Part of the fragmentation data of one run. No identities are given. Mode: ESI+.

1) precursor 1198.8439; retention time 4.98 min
strong (>30%): 183.1490 198.1244 211.1440 226.1190 323.1704 436.2533 469.2733 470.2414 511.2896 624.3679 687.3857 687.8773 688.3842 1059.6199
medium (5-30%): 227.1231 244.1688 309.1513 327.1740 339.2061 422.2393 437.2570 483.2895 512.2914 598.3033 697.3699 946.5371 999.5785 1060.6177

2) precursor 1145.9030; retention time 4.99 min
strong (>30%): 183.1492 211.1434 226.1179
medium (5-30%): 129.1033 169.1326 198.1222 201.1244 204.0901 226.1526 227.1197 240.1000 245.1261 309.1537 323.1687 354.1794 408.2636 436.2522 440.2490 453.2453 470.2412 552.3143 598.3024 624.3704 697.3685 862.4769 1059.6161 1060.6177 1143.6549

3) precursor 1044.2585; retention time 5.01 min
strong (>30%): 183.1486 211.1438 226.1182
medium (5-30%): 101.0722 110.0712 129.1037 169.1314 197.1288 198.1218 204.0831 226.1546 257.1227 309.1542 323.1711 327.1698 339.2046 354.1773 366.1403 426.2319 436.2533 453.2393 470.2425 507.2251 511.2853 598.3064 624.3727 697.3759 946.5361

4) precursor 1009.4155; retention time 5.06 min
strong (>30%): 183.1488 211.1439 226.1179
medium (5-30%): 110.0706 129.1005 159.0936 169.1325 197.1279 198.1219 227.1185 233.1248 323.1709 327.1634 339.2021 341.1813 342.1852 354.1745 436.2545 453.2427 470.2413 511.2884 533.3058 598.3038 624.3708 640.3659 697.3640 788.4164 905.4937

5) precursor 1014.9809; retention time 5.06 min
strong (>30%): 183.1481 211.1440 226.1180 436.2506
medium (5-30%): 197.1277 198.1237 217.1310 227.1218 245.1289 323.1689 327.1649 339.2045 341.1777 342.1916 354.1777 388.1628 422.2417 444.2376 470.2390 511.2850 552.3154 598.3012 624.3716 631.3751 640.3753 640.8815 697.3683 893.4933

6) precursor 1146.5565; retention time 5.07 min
strong (>30%): 183.1471 211.1442 226.1170
medium (5-30%): 120.0796 136.0743 169.1345 197.1248 198.1222 217.1318 226.1502 227.1234 245.1252 282.1800 318.1475 323.1712 354.1726 367.2366 372.1460 436.2553 453.2467 470.2447 473.2361 511.2839 566.3325 578.3021 598.2974 624.3653 1144.6462

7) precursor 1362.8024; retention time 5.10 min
strong (>30%): 183.1481 211.1438 226.1200 268.1663 323.1693 410.2403
medium (5-30%): 141.1002 169.0972 240.1736 309.1592 340.1623 354.1821 367.2351 408.2582 411.2372 436.2552 437.2216 453.2477 470.2490 488.2877 511.2869 533.3059 566.3298 598.2927 624.3643 663.4278 677.3891 1143.6340

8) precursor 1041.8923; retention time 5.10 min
strong (>30%): 183.1484 211.1438 226.1187
medium (5-30%): 115.0860 198.1240 217.1343 226.1539 227.1182 245.1251 261.1264 268.1614 282.1800 323.1721 340.1590 367.2289 408.2649 410.2419 436.2528 437.2595 453.2420 465.2104 473.2411 511.2858 572.3260 578.3240 598.2959 624.3665 697.3658

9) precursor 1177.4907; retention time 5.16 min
strong (>30%): 211.1442 226.1184 341.1855 436.2556
medium (5-30%): 198.1204 226.1491 227.1187 228.1302 260.1050 323.1735 324.1704 342.1839 411.2365 437.2580 470.2427 480.3206 511.2898 598.3072 624.3639 624.4022 625.3767 699.3550 719.4082 905.4833 946.5258 947.5277 1059.6078 1060.6019

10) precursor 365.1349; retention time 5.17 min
strong (>30%): 237.1011
medium (5-30%): 102.9713 177.0352 191.0550 201.0808 202.0828 219.0877 238.1009 239.1006 241.0907 254.9961 277.0768 282.9916 363.2040
weak (<5%): 221.0843 229.0784 233.0709 234.8602 243.9033 246.9190 249.1109 261.1180 287.0198 339.2216

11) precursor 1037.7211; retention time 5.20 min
strong (>30%): 183.1493 211.1419 226.1170
medium (5-30%): 115.0852 136.0750 169.1297 184.1470 198.1266 209.0871 212.1491 226.1531 227.1133 245.1276 261.1255 323.1769 339.2062 341.1623 397.2163 408.2577 410.2402 436.2543 453.2461 473.2444 511.2860 550.2928 598.2959 624.3714 872.9242

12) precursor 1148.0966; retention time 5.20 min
strong (>30%): 169.1318 183.1478 197.1271 203.1203 211.1440 226.1190 323.1683 511.2869 624.3772 1059.6176
medium (5-30%): 115.0866 233.1299 327.1629 354.1733 367.2381 410.2348 426.2341 436.2522 438.3145 452.2902 470.2444 598.3015 599.3014 600.2883 730.4052 946.5157 1143.6450 1144.6422

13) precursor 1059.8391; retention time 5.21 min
strong (>30%): 211.1427 226.1183 436.2541
medium (5-30%): 110.0686 169.1052 183.1497 197.1254 198.1262 226.1530 245.1339 268.1639 270.1787 323.1698 326.1683 327.1740 354.1735 367.2378 437.2535 453.2426 511.2810 565.3171 577.3132 598.3043 625.3738 697.3644 721.4224 862.4818 890.5219

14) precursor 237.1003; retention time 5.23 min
strong (>30%): 237.0999
medium (5-30%): 116.9817 149.0172 150.9915 169.0007 183.0716 201.0803 215.0220 219.0894
weak (<5%): 110.0574 125.0573 136.1087 145.0454 167.0285 184.0726 192.0078 220.0946 228.9119

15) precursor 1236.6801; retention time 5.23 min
strong (>30%): 226.1194 341.1814
medium (5-30%): 185.0889 198.1248 199.1247 211.1462 227.1174 268.1272 286.1368 309.1512 342.1826 381.2163 399.2245 436.2586 484.2480 507.2237 565.3248 624.3713 806.4264 887.4818 888.4788 889.5352 905.4839 946.5421 1059.6228 1060.6187 1131.5909 1198.6770

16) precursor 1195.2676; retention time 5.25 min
strong (>30%): 183.1475 211.1460 226.1175 268.1279 286.1389 323.1699 327.1680 354.1816 371.2284 381.2121 399.2233 436.2557 511.2889 598.3040 624.3643 905.4839 1059.6094 1143.6528 1144.6528
medium (5-30%): 226.1526 342.1817 426.2334 440.2465 453.2408 470.2423 729.4019 862.4797 1060.5918

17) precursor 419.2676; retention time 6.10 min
strong (>30%): 247.1217 265.1314
medium (5-30%): 211.0999 229.1105 248.1268 266.1365 283.1452
weak (<5%): 230.1174 401.2519 419.2636

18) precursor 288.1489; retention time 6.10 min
strong (>30%): 247.1200 265.1303
medium (5-30%): 211.0987 229.1112 248.1264 266.1345 283.1412
weak (<5%): 107.0895 133.1060 133.1304 146.9999 150.1149 157.0853 159.0073 169.0823 175.0037 175.1420 176.0264 177.0394 179.0015 179.0348 201.0226 212.1000 216.9808 230.0770 249.1185 249.1479 266.2040

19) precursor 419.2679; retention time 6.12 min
strong (>30%): 247.1210 265.1323
medium (5-30%): 211.1011 229.1094 248.1211 266.1348 283.1411
weak (<5%): 267.1339 284.1435 359.0643 401.2535 419.2702

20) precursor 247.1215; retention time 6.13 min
strong (>30%): 211.0979 229.1104 247.1202
medium (5-30%): 109.0716 110.9785 116.9696 131.0140 132.9808 137.0018 165.0099 170.9983 191.0226 195.1247 213.1340 231.1510 238.1289

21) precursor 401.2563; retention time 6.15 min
strong (>30%): 247.1218 265.1315
medium (5-30%): 119.0307 133.9698 172.9541 211.0976 212.1120 215.0230 229.1059 247.0825 249.1539 266.1299 283.1436 309.1766
weak (<5%): 96.9978 113.9598 191.1762 192.0290 247.9409 256.2483 267.9253 271.0552 288.1952 308.1497 323.2184 326.8792 341.2560 399.3127

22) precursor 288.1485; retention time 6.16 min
strong (>30%): 229.1075 247.1203 265.1322
medium (5-30%): 119.0883 127.0060 137.0056 154.9335 163.0085 195.1297 210.0556 211.0987 219.0875 235.0239 243.0625 247.0858 248.1238 256.9245 266.1309 283.1414
weak (<5%): 146.9665 165.0423 250.1586

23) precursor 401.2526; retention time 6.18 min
strong (>30%): 247.1228 265.1318
medium (5-30%): 146.9967 154.9439 156.9595 160.9893 173.9110 188.9738 206.1470 207.9965 211.1001 212.1076 224.0056 229.1094 247.0818 249.1537 254.8770 260.0304 266.1347 270.9710 276.1579 283.1365 287.1176 293.3651 311.1754 346.9530 357.2412 385.2827

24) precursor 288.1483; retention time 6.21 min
strong (>30%): 247.1221 265.1321
medium (5-30%): 87.9686 146.9964 161.1171 185.0473 190.9622 197.0478 198.0350 207.0628 209.0243 211.0941 229.1108 234.0751 242.0250 247.0808 247.1636 248.1219 254.9877 266.1345 267.1414 283.1376 284.1533

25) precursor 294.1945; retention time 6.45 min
strong (>30%): 167.0210 275.1526
medium (5-30%): 112.9880 116.9849 131.0007 134.9931 149.0090 185.0322 223.0469 239.1318 257.1396 257.2158 258.1460 276.1569
weak (<5%): 82.9800 95.0901 111.0852 119.0818 135.1148 137.0083 161.0153 165.0384 176.9372 183.1288 186.0392 223.1100 277.1570 278.1496

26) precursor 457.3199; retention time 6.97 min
strong (>30%): 275.1526 293.1624
medium (5-30%): 239.1303 257.1417 276.1562 294.1663
weak (<5%): 258.1457 277.1853 311.1731

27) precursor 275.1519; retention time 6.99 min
strong (>30%): 275.1525
medium (5-30%): 239.1340 257.1422
weak (<5%): 88.0738 110.9751 110.9924 121.0340 137.0578 142.0772 149.0242 155.1046 165.0431 175.0747 181.0359 201.0774 206.0407 209.0724 219.0930 219.1746 223.1552 232.0831 240.1344 241.1672 258.1419 260.1178 272.9723 273.1394

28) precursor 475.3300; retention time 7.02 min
strong (>30%): 275.1520 293.1631
medium (5-30%): 239.1376 257.1453 276.1577 277.1531 294.1687
weak (<5%): 138.0604 186.9197 245.1079 252.8937 258.1458 262.2117 274.0666 287.0815 293.1211 295.1537 295.1874 317.1769 317.2113 337.2132 431.1967 439.3226 444.7504 455.1934 457.1414 457.3088 473.3465

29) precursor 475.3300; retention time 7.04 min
strong (>30%): 275.1523 293.1619
medium (5-30%): 239.1329 257.1425 276.1612 294.1709 311.1723 457.3228
weak (<5%): 135.0004 140.0653 235.0415 247.9221 258.1570 259.1414 266.8216 271.0961 277.1588 279.0345 295.1611 309.1451 318.9816 319.0174 324.1283 339.2006 353.2012 415.1708 439.3064 458.3301

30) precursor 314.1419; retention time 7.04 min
strong (>30%): 275.1530
medium (5-30%): 105.0350 144.9931 149.0604 239.1302 252.0997 253.0888 257.1449 261.0507 273.1229 276.1548 291.1201 293.1641 311.1770
weak (<5%): 93.0710 123.1143 139.0442 150.0583 157.0541 158.0253 167.0576 181.0487 189.0466 207.0987 219.1707 226.9319 294.1676 308.1353

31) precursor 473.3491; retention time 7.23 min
strong (>30%): 149.0113 167.0215 217.1270 223.0489 285.1734 303.1839 322.2266 359.2099 377.2220
medium (5-30%): 95.0933 112.0260 121.0319 131.0013 180.1054 211.2036 217.2447 224.0494 226.1297 267.1618 268.1686 285.2456 304.1920 307.1815 321.1977 322.7306 360.2115 378.2265 473.3431

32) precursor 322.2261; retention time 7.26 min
strong (>30%): 167.0220 303.1831
medium (5-30%): 95.0843 95.1012 98.9757 121.0350 131.0014 149.0136 209.0898 209.1490 223.0488 229.2162 255.0880 259.2054 263.0753 265.1400 267.1622 269.0781 283.1568 285.1690 299.1277 301.1391 304.1842
weak (<5%): 156.0941 168.0271 231.0845 285.2395 304.1206

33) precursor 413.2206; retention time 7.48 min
strong (>30%): 293.1802 311.1869 329.1991
medium (5-30%): 113.0874 149.0093 198.9864 233.0109 294.1841 312.1934 313.9908 330.2016 331.2000 335.1925 337.2130 367.1639 367.2121
weak (<5%): 162.1445 199.0362 250.8914 261.7770 285.1713 293.2438 296.1833 298.2130 319.1960 335.1588 356.1787 365.2817

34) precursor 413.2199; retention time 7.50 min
strong (>30%): 293.1803 311.1907 329.2015
medium (5-30%): 131.0003 177.0061 216.9765 294.1787 312.1903 319.1936 330.2001 331.2079 355.2050
weak (<5%): 119.0872 125.0006 126.9819 181.9751 183.1083 185.0758 196.0395 210.0981 210.1417 222.1114 239.0383 264.2711 292.9739 293.2307 303.1728 329.2475

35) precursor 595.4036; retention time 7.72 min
strong (>30%): 317.1797 335.1897
medium (5-30%): 318.1847 336.1913
weak (<5%): 301.2027 319.1868 337.2224 353.2231

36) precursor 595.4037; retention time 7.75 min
strong (>30%): 317.1789 335.1883
medium (5-30%): 301.2045 318.1800 336.1916
weak (<5%): 319.2054 320.2103 336.2386 337.2043

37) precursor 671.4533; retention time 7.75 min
strong (>30%): 317.1797 335.1906 337.2037
medium (5-30%): 318.1794 319.1934 336.1918 338.2090 355.2267 356.2188 393.2316
weak (<5%): 149.0107 223.0354 270.3188 320.2038 321.1663 324.6896 337.2748 344.2359 353.1884 369.2148 388.2190 394.1207 399.1485 427.2949 457.2883 507.0542 667.4192 671.4551

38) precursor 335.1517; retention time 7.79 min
strong (>30%): 317.1771
medium (5-30%): 105.0301 140.9815 142.9984 146.9974 149.0076 149.0594 153.9896 156.9799 157.0200 158.9974 165.0092 166.9964 168.9794 169.0126 170.9917 174.9859 176.9945 183.0309 189.0031 201.0340 209.0062 225.0385 250.1153 279.1215 318.1818 319.1946 333.2761

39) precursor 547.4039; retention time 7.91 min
strong (>30%): 311.1895 329.1998
medium (5-30%): 293.1771 294.1815 312.1916 330.2026
weak (<5%): 313.2002 331.2039

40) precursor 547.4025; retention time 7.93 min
strong (>30%): 311.1880 329.1994
medium (5-30%): 293.1818 312.1941 330.2036 528.4790
weak (<5%): 140.0626 145.0184 150.1383 156.9766 159.9801 161.0166 214.9812 219.0866 243.9920 277.0688 293.0307 294.1765 313.1847 334.2000 353.2611 487.3028 493.9961 517.2998 517.4165 529.4781 545.3616 545.4138

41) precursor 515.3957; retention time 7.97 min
strong (>30%): 223.0493 231.1424 295.1941 313.2045 331.2156 350.2568 350.7552 387.2405 405.2558
medium (5-30%): 109.0978 112.0261 123.1177 131.0021 167.0218 224.0519 232.1548 239.2337 240.1473 313.2703 314.2858 332.2230 349.2256 367.2415 388.2394 407.2603
weak (<5%): 185.0421 359.2592 369.2278

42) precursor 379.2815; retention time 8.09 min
strong (>30%): 337.2054 379.2782
medium (5-30%): 117.0763 118.9806 123.0566 131.0042 140.9850 143.0022 153.0012 153.0197 156.9954 167.0458 171.0144 171.0714 174.9917 176.0807 187.0046 199.0179 203.0176 213.0184 217.0218 219.0751 232.0789 233.1171 240.0466 284.1307 293.1154 336.1714

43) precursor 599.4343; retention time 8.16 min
strong (>30%): 337.2054
medium (5-30%): 319.1953 338.2120 355.2164
weak (<5%): 320.2053 321.2299 339.2103 356.2248

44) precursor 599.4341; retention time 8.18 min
strong (>30%): 337.2057
medium (5-30%): 319.1944 338.2088 355.2153 356.2130
weak (<5%): 320.1990 339.2082

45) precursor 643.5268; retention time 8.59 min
strong (>30%): 643.5287
medium (5-30%): 184.0751 339.2887 641.4297
weak (<5%): 135.1167 173.0143 177.1177 334.7942 340.3068 357.2383 363.1646 391.3048 536.8829 566.9820 586.9803 607.4230 641.9329

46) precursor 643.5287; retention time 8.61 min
strong (>30%): 643.5262
medium (5-30%): 171.0155 184.0735 341.3004 641.4333 641.9305
weak (<5%): 109.1024 247.1345 247.2397 252.2670 261.9726 264.2719 284.8237 303.1781 318.2943 339.2761 393.1567 399.7552 559.0546 592.0001

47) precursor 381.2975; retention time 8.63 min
strong (>30%): 130.9996 149.0117 157.0140 161.0129 170.9960 174.9895 185.0100 189.0056 191.0001
medium (5-30%): 124.9900 140.9843 142.9960 153.0209 165.0222 167.0359 169.0300 171.0311 172.9887 176.9846 181.0501 183.0430 186.9888 187.0047 199.0253 203.0222 205.0164 239.0572 381.2979

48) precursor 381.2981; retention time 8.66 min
strong (>30%): 170.9951 174.9891 185.0096 189.0066 191.0003 199.0227 203.0204
medium (5-30%): 131.0000 134.9930 149.0095 153.0203 155.0115 157.0188 159.0108 161.0109 167.0340 169.0161 171.0264 176.9879 181.0497 183.0487 195.0655 197.0619 201.0183 204.0261 207.0733 210.0845 239.0560

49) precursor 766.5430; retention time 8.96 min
strong (>30%): 339.2926 625.5197 626.5188
medium (5-30%): 105.0690 119.0837 133.0980 147.1194 187.1529 203.1775 204.1929 211.0222 247.2396 265.2507 308.2957 330.2814 337.1132 340.2904 341.2998 361.2787 393.2968 441.2393 469.0563 627.5328
weak (<5%): 91.0554 95.0872 260.9724 603.5284 620.9048

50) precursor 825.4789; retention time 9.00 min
strong (>30%): 305.9836
medium (5-30%): 102.0928 146.9797 184.0727 238.9420 289.9852 306.9856 419.8053 425.0176 535.0688 540.4807 617.5392 624.4594 648.4601 765.6168 825.4743
weak (<5%): 303.9877 365.1292 646.9968 823.7424

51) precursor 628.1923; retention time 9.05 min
strong (>30%): 223.0652 225.0451 285.0070 299.0621 355.0720 356.0707
medium (5-30%): 167.0527 224.0647 266.9980 268.9792 281.0511 283.0345 286.0052 287.0126 297.0818 300.0641 303.0211 341.0236 357.0730 359.0285 360.0318 371.1037 373.0812 374.0973 429.0920
weak (<5%): 267.9933 361.0255 375.0803

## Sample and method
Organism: Homo sapiens
Instrument: maXis
Study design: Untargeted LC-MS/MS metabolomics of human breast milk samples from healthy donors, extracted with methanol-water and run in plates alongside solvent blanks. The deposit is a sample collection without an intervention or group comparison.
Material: breast milk
Clinical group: healthy
Method: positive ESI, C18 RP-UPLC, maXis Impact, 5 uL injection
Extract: methanol-water (4:1)
Tags: breast milk, GNPS, SEED CMI
